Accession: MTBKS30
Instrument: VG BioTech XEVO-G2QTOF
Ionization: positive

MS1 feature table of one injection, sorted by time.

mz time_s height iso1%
154.994 807 1.4e2 -
137.987 807 1.2e2 -
171.993 808 3.2e2 -
146.942 808 1.4e2 -
111.970 809 2.2e2 -
145.953 809 2.6e2 -
161.969 809 2.5e2 -
241.882 809 2.1e2 -
136.948 810 1.8e2 -
164.945 810 1.7e2 -
89.939 810 1.2e2 -
137.960 810 1.4e2 -
131.926 810 1.2e2 -
131.972 811 1.9e2 -
201.956 811 1.6e2 -
147.933 811 2.1e2 -
161.966 811 1.5e2 -
163.963 811 1.5e2 -
263.863 811 1.2e2 -
153.127 812 1.5e2 -
130.010 812 1.3e2 -
142.957 814 3.3e2 -
178.948 815 1.5e2 -
116.950 815 1.2e2 -
187.962 816 2.1e2 -
114.971 816 2.0e2 -
140.993 816 1.7e2 -
172.977 816 1.5e2 -
275.891 816 1.2e2 -
140.964 818 1.2e2 -
107.949 818 3.5e2 -
145.932 819 4.4e2 -
263.858 819 1.4e2 -
164.954 819 1.3e2 -
114.969 819 2.0e2 -
202.956 819 1.8e2 -
164.947 820 2.8e2 -
182.962 820 2.6e2 -
145.954 820 2.6e2 -
193.929 820 1.5e2 -
137.961 820 1.4e2 -
89.936 820 1.4e2 -
131.931 822 3.2e2 -
160.970 822 1.5e2 -
100.932 823 3.6e2 -
154.967 823 2.5e2 -
89.940 823 1.4e2 -
156.962 823 1.4e2 -
235.869 823 1.5e2 -
99.968 824 1.4e2 -
125.962 825 1.2e2 -
264.878 825 1.2e2 -
161.966 825 2.8e2 -
156.968 826 2.4e2 -
164.952 826 2.4e2 -
100.928 826 2.1e2 -
246.860 826 1.4e2 -
164.944 826 2.2e2 -
147.932 827 1.7e2 -
186.981 827 1.5e2 -
158.001 827 1.5e2 -
130.008 827 1.3e2 -
263.865 828 1.5e2 -
184.985 828 4.2e2 -
156.964 828 2.0e2 -
131.931 828 1.2e2 -
137.964 829 1.8e2 -
235.875 829 1.2e2 -
187.958 829 2.1e2 -
164.944 831 3.1e2 -
145.954 831 2.4e2 -
154.967 831 2.5e2 -
178.947 832 3.8e2 -
258.886 832 1.7e2 -
235.869 832 1.6e2 -
186.982 832 1.4e2 -
201.863 832 1.2e2 -
99.969 832 1.4e2 -
116.943 832 1.4e2 -
187.966 833 1.8e2 -
186.986 833 1.8e2 -
140.995 833 1.6e2 -
184.988 835 2.6e2 -
161.972 835 1.8e2 -
154.990 835 1.3e2 -
89.940 835 1.2e2 -
258.890 835 2.3e2 -
156.965 835 2.2e2 -
134.956 835 1.4e2 -
154.966 836 2.2e2 -
235.874 836 1.3e2 -
136.949 836 3.4e2 -
116.948 837 1.7e2 -
106.991 838 1.2e2 -
184.986 840 2.5e2 -
182.963 840 1.9e2 -
114.967 841 1.5e2 -
147.933 841 1.2e2 -
145.952 841 2.1e2 -
96.961 841 1.9e2 -
140.996 841 1.4e2 -
178.944 843 3.1e2 -
158.002 843 1.5e2 -
258.883 843 1.4e2 -
131.974 843 1.3e2 -
164.948 843 4.2e2 -
74.953 843 1.6e2 -
241.882 844 1.4e2 -
275.895 844 1.3e2 -
133.949 844 1.2e2 17
202.956 844 1.2e2 -
107.950 845 4.0e2 -
186.982 845 1.7e2 -
154.991 845 1.3e2 -
241.888 846 1.9e2 -
131.931 846 1.2e2 -
156.968 846 1.2e2 -
195.950 848 1.2e2 -
156.966 848 2.1e2 -
171.991 849 2.0e2 -
130.010 849 1.8e2 -
116.948 849 1.4e2 -
172.977 849 1.3e2 -
262.860 849 1.2e2 -
164.945 849 2.9e2 19
89.940 850 1.4e2 -
186.978 850 1.3e2 -
195.947 850 1.7e2 -
142.966 851 1.5e2 -
96.957 851 1.3e2 -
106.991 852 1.5e2 -
100.932 852 1.7e2 -
116.946 852 1.5e2 -
201.863 852 1.3e2 -
169.975 853 1.5e2 -
139.965 854 3.7e2 -
186.981 854 2.4e2 -
223.060 854 1.2e2 -
96.960 855 2.2e2 -
303.884 855 1.8e2 -
258.886 857 1.8e2 -
106.994 857 1.4e2 -
112.956 858 1.2e2 -
235.871 858 1.2e2 -
184.988 858 3.7e2 -
149.931 858 1.7e2 -
96.963 859 2.1e2 -
153.127 859 1.3e2 -
186.978 859 1.2e2 -
133.952 859 1.4e2 -
182.960 859 1.2e2 -
161.971 860 1.3e2 -
159.965 861 4.2e2 -
154.965 861 2.1e2 -
213.921 861 1.4e2 -
158.004 861 1.9e2 -
147.932 861 1.7e2 -
116.948 861 1.2e2 -
202.952 861 1.2e2 -
235.868 862 1.4e2 -
171.997 862 1.3e2 -
133.948 862 2.0e2 -
139.965 862 1.8e2 -
258.880 862 1.6e2 -
184.991 862 1.3e2 -
186.982 862 1.3e2 -
161.966 863 1.4e2 -
89.939 863 1.2e2 -
145.952 864 1.8e2 -
184.985 865 3.0e2 -
96.961 865 2.8e2 -
241.885 865 2.1e2 -
97.969 865 2.0e2 -
147.930 866 1.9e2 -
112.955 866 1.5e2 -
142.958 867 2.8e2 -
159.964 867 3.8e2 -
195.947 867 1.9e2 -
258.884 867 1.5e2 -
89.938 868 1.8e2 -
171.995 868 1.7e2 -
136.955 868 2.0e2 -
178.948 869 2.4e2 -
186.981 869 1.3e2 -
147.932 869 1.2e2 -
164.950 869 2.2e2 -
182.960 869 2.2e2 -
223.065 870 1.5e2 -
136.950 870 2.0e2 -
157.970 870 1.6e2 -
89.940 870 1.5e2 -
158.005 870 1.5e2 -
163.967 871 1.2e2 -
107.953 871 2.6e2 -
142.962 872 3.7e2 -
184.983 872 2.5e2 -
195.947 872 2.6e2 -
159.959 872 2.0e2 -
154.967 872 1.9e2 -
241.881 872 1.2e2 -
100.930 874 1.2e2 -
182.962 874 2.3e2 -
131.970 875 1.3e2 -
275.893 875 1.2e2 -
145.955 876 2.6e2 -
262.864 876 1.5e2 -
164.947 876 1.3e2 -
178.945 876 3.0e2 -
145.952 876 2.1e2 -
96.957 876 1.4e2 -
112.958 877 1.8e2 -
156.967 877 1.8e2 -
149.930 877 1.3e2 -
106.991 877 1.3e2 -
147.930 877 2.4e2 -
100.933 877 1.8e2 -
161.971 878 1.4e2 -
142.960 879 2.6e2 -
140.994 879 1.4e2 -
186.976 879 1.4e2 -
96.961 879 2.9e2 -
158.002 879 2.4e2 -
161.967 880 2.1e2 -
89.939 880 1.4e2 -
171.996 880 1.4e2 -
195.945 880 1.8e2 -
133.950 880 1.5e2 -
159.962 881 3.8e2 -
100.931 881 1.7e2 -
258.881 881 1.4e2 -
99.968 881 1.2e2 -
154.966 883 1.6e2 -
235.875 883 1.4e2 -
303.891 883 1.2e2 -
184.986 884 3.0e2 -
223.062 884 1.3e2 -
161.970 885 1.8e2 -
171.992 885 1.4e2 -
107.955 885 1.2e2 -
202.950 886 1.3e2 -
139.967 886 1.3e2 -
116.949 886 1.2e2 -
156.964 886 2.2e2 -
169.978 886 1.4e2 -
147.933 886 1.3e2 -
182.961 887 2.2e2 -
258.888 888 1.6e2 -
142.959 888 3.0e2 -
146.935 888 2.5e2 -
201.958 888 1.2e2 -
149.929 888 1.3e2 -
235.870 888 1.3e2 -
187.960 889 2.0e2 -
199.990 889 1.4e2 -
145.927 889 3.4e2 -
96.957 889 2.1e2 -
133.950 889 1.2e2 -
171.152 889 1.2e2 -
145.953 890 3.1e2 19
147.929 890 1.3e2 -
114.971 890 1.4e2 -
195.948 892 1.7e2 -
153.129 892 1.4e2 -
258.883 893 1.4e2 -
182.963 893 1.9e2 -
164.951 893 1.7e2 -
169.978 893 1.5e2 -
136.953 893 2.6e2 -
178.944 894 2.5e2 -
161.972 894 1.4e2 -
140.994 894 1.3e2 -
100.929 895 1.9e2 -
159.971 896 3.0e2 -
184.989 896 1.5e2 -
303.886 897 1.2e2 -
159.966 898 3.8e2 -
